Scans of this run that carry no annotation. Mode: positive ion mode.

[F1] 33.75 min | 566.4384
strong (>30%): 184.0721 104.1066
medium (5-30%): 548.4062
weak (<5%): 469.8866 460.4344 317.1204

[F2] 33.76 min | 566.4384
strong (>30%): 548.3873 369.2773
medium (5-30%): 549.4361 520.9132 508.2753 372.0705 371.1465 183.9952

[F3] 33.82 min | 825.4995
strong (>30%): 184.0722
medium (5-30%): 825.5045 385.2705 361.2720 311.2342 185.0757
weak (<5%): 293.2238

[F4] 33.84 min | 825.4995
strong (>30%): 807.4835 751.5459 385.3085 361.2282
medium (5-30%): 769.4838 766.5753 733.4661 671.5509 653.5305 642.5521 615.4795 597.4305 513.3591 363.3099 311.2095 287.0347 269.2083 184.0942

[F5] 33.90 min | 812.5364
strong (>30%): 627.5472
medium (5-30%): 794.5173 753.6377 671.4625 595.5022 183.9963
weak (<5%): 605.6516 207.9268

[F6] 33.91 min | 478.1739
strong (>30%): 419.2550 343.1962 184.0705 163.0151 149.0518 100.1121
medium (5-30%): 411.8115 411.2772 384.9255 356.9343 348.3805 238.1966 224.0383

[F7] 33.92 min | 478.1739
strong (>30%): 461.1393 460.2487 433.4333 371.0611 237.0950
medium (5-30%): 435.4109 432.5254 428.9720 421.3605 420.3852 419.2840 418.4062 415.3458 396.8709 384.1560 337.3660 320.0916 127.1145

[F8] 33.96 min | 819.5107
strong (>30%): 337.2715 184.0720
medium (5-30%): 819.5096 647.4987 385.2713 311.2345 293.2219 185.0755

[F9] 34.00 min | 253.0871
strong (>30%): 236.2220 235.1845 196.1386 138.1568
medium (5-30%): 211.0764 210.2178 195.1175 194.1974 193.2177 178.1717
weak (<5%): 181.1255 180.0922

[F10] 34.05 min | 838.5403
strong (>30%): 820.5134 653.5624
medium (5-30%): 779.5698 184.0026
weak (<5%): 821.2460 764.5012

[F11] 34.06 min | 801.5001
strong (>30%): 184.0722
medium (5-30%): 801.5007 385.2709 337.2714 311.2351
weak (<5%): 293.2249 185.0756

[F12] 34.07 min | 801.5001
strong (>30%): 783.5629 385.2496 337.2779 184.0442
medium (5-30%): 801.5029 784.2992 745.5577 741.5709 727.5001 709.4885 660.6786 647.6415 573.5208 555.4178 473.3362 465.3027 311.2914 293.2261

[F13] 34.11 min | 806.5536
strong (>30%): 184.0721
medium (5-30%): 621.5406 603.5306 339.2870
weak (<5%): 265.2509

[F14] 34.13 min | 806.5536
strong (>30%): 621.5252
medium (5-30%): 788.4856 665.5345 603.4926 183.9973

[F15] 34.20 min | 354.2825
strong (>30%): 175.0652 103.0544
medium (5-30%): 337.2672 336.3560
weak (<5%): 266.9644

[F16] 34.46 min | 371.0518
strong (>30%): 328.9494
medium (5-30%): 355.1119 353.0244 311.1051 294.9325 259.1042 194.9582 147.0103 129.0471
weak (<5%): 329.8969 268.8512

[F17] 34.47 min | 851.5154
strong (>30%): 184.0722
medium (5-30%): 851.5183 387.2871 385.2719 311.2356 185.0755
weak (<5%): 293.2256 155.0099

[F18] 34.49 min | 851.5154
strong (>30%): 833.4774 387.3220 385.2270
medium (5-30%): 834.5927 795.4813 792.6669 777.5089 764.5677 710.7505 697.5753 666.6278 571.3646 465.1847 463.5153 389.3072 313.2130 184.9701 184.0431

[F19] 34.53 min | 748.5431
strong (>30%): 183.9357
medium (5-30%): 730.5747 496.4385 385.2116 364.1506

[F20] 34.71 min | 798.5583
strong (>30%): 780.5159 183.9582
medium (5-30%): 739.5485 738.3719 657.6029

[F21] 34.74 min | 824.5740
strong (>30%): 806.5715 183.9858
medium (5-30%): 765.5721 764.6901 739.5945 737.4880 683.6182 639.4817
weak (<5%): 807.6315 781.4255

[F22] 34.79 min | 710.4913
strong (>30%): 693.4668 692.6506 665.9077 652.4076 651.4670 650.4475 596.7538 586.3170 569.4691 386.2339 282.1772 183.9846
medium (5-30%): 622.5574 592.5988 548.5435 536.6339 350.2378 173.0254

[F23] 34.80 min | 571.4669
strong (>30%): 571.4650 285.2408 135.1160 121.1005 119.0848 109.1005 107.0848 95.0850 93.0693
medium (5-30%): 203.1780 149.1314 133.1003 131.0847 123.1160 117.0693 105.0693 97.1006 91.0537

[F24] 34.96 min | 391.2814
strong (>30%): 279.1019 148.9492 113.0653
medium (5-30%): 373.2698 261.0744 166.9536

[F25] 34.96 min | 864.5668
strong (>30%): 790.4302 528.2144 510.2044 509.2004 461.2014 385.2711 337.2719 184.0723
medium (5-30%): 527.2112 480.2148 479.2116 462.2047 176.9914 124.9365
weak (<5%): 198.9741 119.0850 93.0696

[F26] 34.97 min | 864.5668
strong (>30%): 510.2131 385.2538 337.2493
medium (5-30%): 846.6766 819.5338 790.4514 511.2914 509.2649 462.2073 461.1996 361.2574
weak (<5%): 801.5516 647.5536

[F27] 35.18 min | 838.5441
strong (>30%): 820.5189 779.6234 653.5283
medium (5-30%): 821.4865 621.5101 485.2802 461.2310 184.0567
weak (<5%): 651.5850

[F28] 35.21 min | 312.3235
strong (>30%): 295.2225 294.2212
medium (5-30%): 284.3206 280.2783 276.2490 270.1910 263.2840 254.2032 253.1088 252.1910 249.1575 238.1431 224.2225 220.2052 216.1864 185.9883 183.1577 164.2005

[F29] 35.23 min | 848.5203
strong (>30%): 830.5547 789.5969 663.6584 183.9232
medium (5-30%): 831.6643 816.6163 812.6892 763.4254 665.5964 662.7439 661.5630 577.7142 575.3883 551.6671 494.2790 487.2112 464.2887 463.1878

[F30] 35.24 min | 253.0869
strong (>30%): 236.2167 235.1062 196.1041 138.0592
medium (5-30%): 221.2161 211.0171 210.2537 194.9795 194.0953 193.1433 178.1539 98.1164
weak (<5%): 156.1223 140.1786

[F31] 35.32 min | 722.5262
strong (>30%): 496.3113 478.3163 468.2929 450.2610 183.9983
medium (5-30%): 704.4109

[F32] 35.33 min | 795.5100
strong (>30%): 184.0721
medium (5-30%): 795.5054 737.4239 697.5207 623.4992 549.4615 458.2318 361.2733 338.2751 337.2712 185.0757 120.9650
weak (<5%): 703.4575 612.4578 173.0202 98.9834

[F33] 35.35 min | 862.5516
strong (>30%): 184.0721
medium (5-30%): 775.5115 509.1954 503.2105 486.2090 485.2022 462.2031 461.2012 207.9969
weak (<5%): 800.5076 679.5378 637.5562 530.6516 173.8958 122.8413 120.1552

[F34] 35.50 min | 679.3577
strong (>30%): 661.5622 184.0204
medium (5-30%): 671.2909 662.4801 660.5071 647.7952 643.4819 633.4010 622.5557 621.3796 619.0804 616.6143 606.4719 605.3434 581.6034 580.5161 505.3128 305.2278

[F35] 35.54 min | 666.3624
strong (>30%): 621.3065 509.1820
medium (5-30%): 565.2450 453.1201 433.1518 335.1751 279.1126 271.2038
weak (<5%): 223.0504

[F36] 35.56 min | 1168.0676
strong (>30%): 704.0660 112.0751
medium (5-30%): 676.0719 604.0734 576.0784

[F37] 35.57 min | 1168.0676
strong (>30%): 704.0974
medium (5-30%): 1151.1493 1150.2120 676.1743 604.0718 576.0868

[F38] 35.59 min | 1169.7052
strong (>30%): 1152.0206 1151.0626 705.1351 704.0967 605.1215 576.1085
medium (5-30%): 1153.0494 1141.8367 1125.2596 878.7416 862.6598 857.4774 706.0421 678.0331 677.0739 606.0184 604.0903 577.1777

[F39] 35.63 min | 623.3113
strong (>30%): 623.3132
medium (5-30%): 435.1572 434.1546 433.1518
weak (<5%): 567.2471 511.1854 510.1813 378.0926 377.0902 322.0297 321.0266 296.1110 295.1083 244.9955 239.0438 215.1430 148.1197 147.1159

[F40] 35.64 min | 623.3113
strong (>30%): 567.2228 566.2679 511.1864 434.1265
medium (5-30%): 510.1920 509.2377 435.1247 433.1436 337.1421 336.1591 335.1618 278.9762 273.1995 272.1862 271.1995 242.2215 241.1367
weak (<5%): 280.0432

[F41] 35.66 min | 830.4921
strong (>30%): 645.4745 210.1428
medium (5-30%): 812.5890 771.6086 756.4319 689.5879 183.9965
weak (<5%): 743.5468

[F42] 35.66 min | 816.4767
strong (>30%): 184.0721
medium (5-30%): 816.4770 337.2719 195.0348 185.0757 124.1114

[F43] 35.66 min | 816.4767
strong (>30%): 337.2650 196.1198 194.9782 184.0624
medium (5-30%): 798.6628 797.6880 742.4949 644.6288 631.5586 462.2511 461.2365
weak (<5%): 753.5568 185.0948

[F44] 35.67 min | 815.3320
strong (>30%): 184.0721
medium (5-30%): 195.0347 116.9673
weak (<5%): 124.9992

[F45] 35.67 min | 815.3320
strong (>30%): 194.9273 183.9523
medium (5-30%): 797.6444 796.7258 741.4661 643.4668 630.6036 629.6556 461.1680 438.2531 437.1821 360.2324 359.1890 184.9338
weak (<5%): 755.5012 479.2831

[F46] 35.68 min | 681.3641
strong (>30%): 663.5458 622.4286 621.4258
medium (5-30%): 662.8672 645.2285 635.7260 623.5558 616.3798 578.6218 562.5475 496.5646 184.0558
weak (<5%): 658.4784 593.4308 341.2898 291.2207

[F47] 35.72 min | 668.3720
strong (>30%): 623.3130
medium (5-30%): 622.3098 567.2502 511.1876 510.1860
weak (<5%): 454.1229 336.1783 279.1123

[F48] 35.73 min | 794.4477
strong (>30%): 458.2344 338.2747 337.2715 184.0721 120.9655
medium (5-30%): 611.4593 457.2292 440.2077 360.2555 359.2551 195.0024 174.1474 156.1374
weak (<5%): 174.0867 95.0848

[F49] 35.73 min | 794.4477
strong (>30%): 776.4604 458.2283 457.1658
medium (5-30%): 775.5422 735.5090 653.5742 434.2503 359.2785 184.0526 174.0276
weak (<5%): 622.5309 609.5242 360.2620

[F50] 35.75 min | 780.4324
strong (>30%): 762.3710 721.4852 595.4937 183.9523
medium (5-30%): 720.5372 639.5526 621.5024 597.5123 389.3469 361.2442 160.1105
weak (<5%): 392.3759

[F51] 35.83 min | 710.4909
strong (>30%): 692.4907 683.3489 637.3490 623.3776 621.4831 569.4952 440.4432 183.9753
medium (5-30%): 693.6637 665.5818 647.5753 634.4965 622.4059 613.4569 608.5230 552.4664 375.1887 306.2109

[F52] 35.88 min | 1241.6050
strong (>30%): 621.3306
medium (5-30%): 1223.6720 1117.7499 1078.0583 928.2445 905.4104 854.5172 852.4900 509.2802
weak (<5%): 1074.4086 1062.0024 839.3224 831.4247

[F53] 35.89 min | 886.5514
strong (>30%): 869.6920 868.6049 827.5654 826.6406 799.6904 792.6509 701.6185 687.8811 643.4966 626.6240 621.7977 509.3192 485.2752 184.1922
medium (5-30%): 866.5698 788.5315 693.3002 604.4058

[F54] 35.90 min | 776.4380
strong (>30%): 758.5527 184.0352
medium (5-30%): 759.4604 733.4961 717.6348 716.4841 689.2477 652.6383 646.2811 635.4122 621.3890 591.5681 392.3288 390.3049 385.2991 185.0707
weak (<5%): 617.5552

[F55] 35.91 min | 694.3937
strong (>30%): 676.4628 621.2944 183.9744
weak (<5%): 677.2823

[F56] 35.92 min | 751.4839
strong (>30%): 359.2558 313.2718 267.2090 184.0721
medium (5-30%): 341.2458 285.2195 257.2261 243.2089 201.1615 187.1466 185.0756
weak (<5%): 199.1456 155.0095

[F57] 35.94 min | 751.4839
strong (>30%): 733.5222 359.2390
medium (5-30%): 449.2903 313.2510 285.2143 267.1701 183.9940
weak (<5%): 360.1573 341.2658

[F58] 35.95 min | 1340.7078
strong (>30%): 1030.0420 720.3337 719.3749
medium (5-30%): 1321.9092 1311.0620 1308.8597 1304.5548 1284.4255 1199.1263 1104.7506 1084.5415 1056.7296 882.5854 735.1579 721.2534 702.4207 562.4490 546.3488

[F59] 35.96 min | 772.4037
strong (>30%): 754.6010 713.5337 184.0547
medium (5-30%): 736.4896 674.6334 631.6218 600.5466 589.5864 496.3724 388.2859 338.3024 337.3462
weak (<5%): 712.2893 621.3212 546.0184 468.4869

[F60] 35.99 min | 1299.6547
strong (>30%): 1281.6152 1279.1694 1172.4569 1167.7242 963.5870 945.5352 898.7698 745.6560 396.8752
medium (5-30%): 1255.8435 1239.2396 1225.4756 1153.8363 1138.0394 1008.8741 893.3491 660.7220 623.6608

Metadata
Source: Mus musculus
Strain: C57BL/6J
Material: lung
Method: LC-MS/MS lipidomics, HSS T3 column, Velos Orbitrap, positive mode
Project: Lipidomics reveals dramatic lipid compositional changes in the maturing postnatal lung
